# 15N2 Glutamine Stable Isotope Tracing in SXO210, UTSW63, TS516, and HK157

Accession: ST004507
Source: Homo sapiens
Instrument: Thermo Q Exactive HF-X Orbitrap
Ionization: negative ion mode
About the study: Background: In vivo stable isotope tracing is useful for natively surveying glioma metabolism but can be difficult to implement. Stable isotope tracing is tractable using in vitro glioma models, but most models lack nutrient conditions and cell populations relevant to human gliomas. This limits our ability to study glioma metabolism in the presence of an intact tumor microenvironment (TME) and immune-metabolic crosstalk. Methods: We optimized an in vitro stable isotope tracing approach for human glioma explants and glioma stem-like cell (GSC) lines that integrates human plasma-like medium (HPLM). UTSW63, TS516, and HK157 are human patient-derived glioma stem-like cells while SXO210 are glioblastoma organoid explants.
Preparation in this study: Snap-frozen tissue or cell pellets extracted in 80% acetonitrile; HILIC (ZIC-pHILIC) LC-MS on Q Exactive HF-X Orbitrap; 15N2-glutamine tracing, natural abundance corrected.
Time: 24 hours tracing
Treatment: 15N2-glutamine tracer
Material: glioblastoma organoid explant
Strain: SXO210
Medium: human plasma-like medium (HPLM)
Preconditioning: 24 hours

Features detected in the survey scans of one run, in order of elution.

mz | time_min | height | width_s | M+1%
127.897 | 1.11 | 6.3e5 | 10 | -
804.293 | 1.11 | 6.3e5 | 7 | -
280.952 | 1.11 | 5.1e5 | 5 | -
134.865 | 1.11 | 5.0e5 | 6 | -
115.004 | 1.11 | 4.3e5 | 17 | -
302.220 | 1.11 | 4.2e5 | 17 | -
474.221 | 1.11 | 3.3e5 | 7 | -
864.314 | 1.11 | 2.3e5 | 6 | -
134.047 | 1.11 | 2.2e5 | 8 | -
307.158 | 1.13 | 6.7e5 | 9 | -
355.195 | 1.13 | 6.6e5 | 10 | -
158.893 | 1.13 | 6.6e5 | 23 | -
254.249 | 1.13 | 6.4e5 | 5 | -
309.153 | 1.13 | 6.3e5 | 9 | -
117.929 | 1.13 | 6.2e5 | 14 | -
326.270 | 1.13 | 6.2e5 | 7 | -
212.979 | 1.13 | 6.1e5 | 6 | -
138.941 | 1.13 | 6.0e5 | 40 | -
323.190 | 1.13 | 5.8e5 | 6 | -
141.937 | 1.13 | 5.6e5 | 32 | -
78.959 | 1.13 | 5.6e5 | 22 | -
771.518 | 1.13 | 5.3e5 | 8 | -
397.226 | 1.13 | 4.9e5 | 6 | -
341.179 | 1.13 | 4.8e5 | 11 | -
196.984 | 1.13 | 4.6e5 | 7 | -
369.301 | 1.13 | 4.6e5 | 8 | -
397.332 | 1.13 | 4.3e5 | 10 | -
277.184 | 1.13 | 4.2e5 | 7 | -
187.001 | 1.13 | 3.8e5 | 8 | -
356.992 | 1.13 | 3.8e5 | 17 | -
367.216 | 1.13 | 3.6e5 | 9 | -
279.127 | 1.13 | 3.6e5 | 7 | -
347.003 | 1.13 | 3.5e5 | 10 | -
112.937 | 1.13 | 3.5e5 | 18 | -
313.078 | 1.13 | 3.4e5 | 12 | -
99.009 | 1.13 | 3.4e5 | 40 | -
182.964 | 1.13 | 3.2e5 | 23 | -
598.315 | 1.13 | 3.1e5 | 5 | -
184.938 | 1.13 | 3.0e5 | 7 | -
237.871 | 1.13 | 2.8e5 | 14 | -
136.863 | 1.13 | 2.7e5 | 9 | -
266.147 | 1.13 | 2.7e5 | 10 | -
564.536 | 1.13 | 2.6e5 | 6 | -
134.866 | 1.13 | 2.6e5 | 6 | -
122.023 | 1.13 | 2.6e5 | 28 | -
221.082 | 1.13 | 2.3e5 | 6 | -
80.012 | 1.13 | 2.0e5 | 19 | -
167.057 | 1.13 | 1.8e5 | 6 | -
225.149 | 1.13 | 1.6e5 | 16 | -
323.168 | 1.15 | 6.6e5 | 8 | -
563.552 | 1.15 | 6.3e5 | 7 | -
341.270 | 1.15 | 6.2e5 | 8 | -
535.520 | 1.15 | 5.8e5 | 8 | -
211.134 | 1.15 | 5.5e5 | 16 | -
367.285 | 1.15 | 5.2e5 | 10 | -
112.051 | 1.15 | 5.1e5 | 11 | -
198.905 | 1.15 | 5.0e5 | 39 | -
309.280 | 1.15 | 4.9e5 | 10 | -
819.518 | 1.15 | 4.9e5 | 10 | -
471.332 | 1.15 | 4.5e5 | 10 | -
381.231 | 1.15 | 4.3e5 | 7 | -
70.817 | 1.15 | 4.2e5 | 11 | -
343.995 | 1.15 | 4.2e5 | 19 | -
323.150 | 1.15 | 3.9e5 | 10 | -
295.137 | 1.15 | 3.8e5 | 9 | -
457.317 | 1.15 | 3.6e5 | 8 | -
296.259 | 1.15 | 3.6e5 | 7 | -
383.316 | 1.15 | 3.3e5 | 6 | -
396.030 | 1.15 | 3.1e5 | 8 | -
96.009 | 1.15 | 3.0e5 | 24 | -
240.059 | 1.15 | 2.9e5 | 11 | -
485.348 | 1.15 | 2.7e5 | 15 | -
300.490 | 1.15 | 2.6e5 | 15 | -
353.342 | 1.15 | 2.5e5 | 12 | -
136.942 | 1.15 | 2.5e5 | 7 | -
285.207 | 1.15 | 2.4e5 | 14 | -
70.818 | 1.15 | 2.3e5 | 10 | -
121.005 | 1.15 | 1.9e5 | 19 | -
117.019 | 1.17 | 6.4e5 | 87 | -
239.129 | 1.17 | 6.1e5 | 12 | -
75.009 | 1.17 | 5.7e5 | 34 | -
204.904 | 1.17 | 5.6e5 | 44 | -
373.045 | 1.17 | 5.3e5 | 12 | -
166.040 | 1.17 | 4.5e5 | 19 | -
239.201 | 1.17 | 4.2e5 | 14 | -
395.389 | 1.17 | 3.7e5 | 9 | -
275.168 | 1.17 | 3.4e5 | 11 | -
110.025 | 1.17 | 2.9e5 | 16 | -
295.227 | 1.17 | 2.4e5 | 17 | -
315.254 | 1.17 | 2.4e5 | 7 | -
365.267 | 1.17 | 2.3e5 | 12 | -
271.191 | 1.17 | 2.1e5 | 15 | -
164.895 | 1.18 | 6.5e5 | 42 | -
183.013 | 1.18 | 4.9e5 | 8 | -
325.166 | 1.18 | 4.4e5 | 17 | -
307.264 | 1.18 | 3.8e5 | 10 | -
327.163 | 1.18 | 3.7e5 | 11 | -
256.240 | 1.18 | 3.6e5 | 8 | -
795.518 | 1.18 | 3.3e5 | 6 | -
167.038 | 1.18 | 3.1e5 | 19 | -
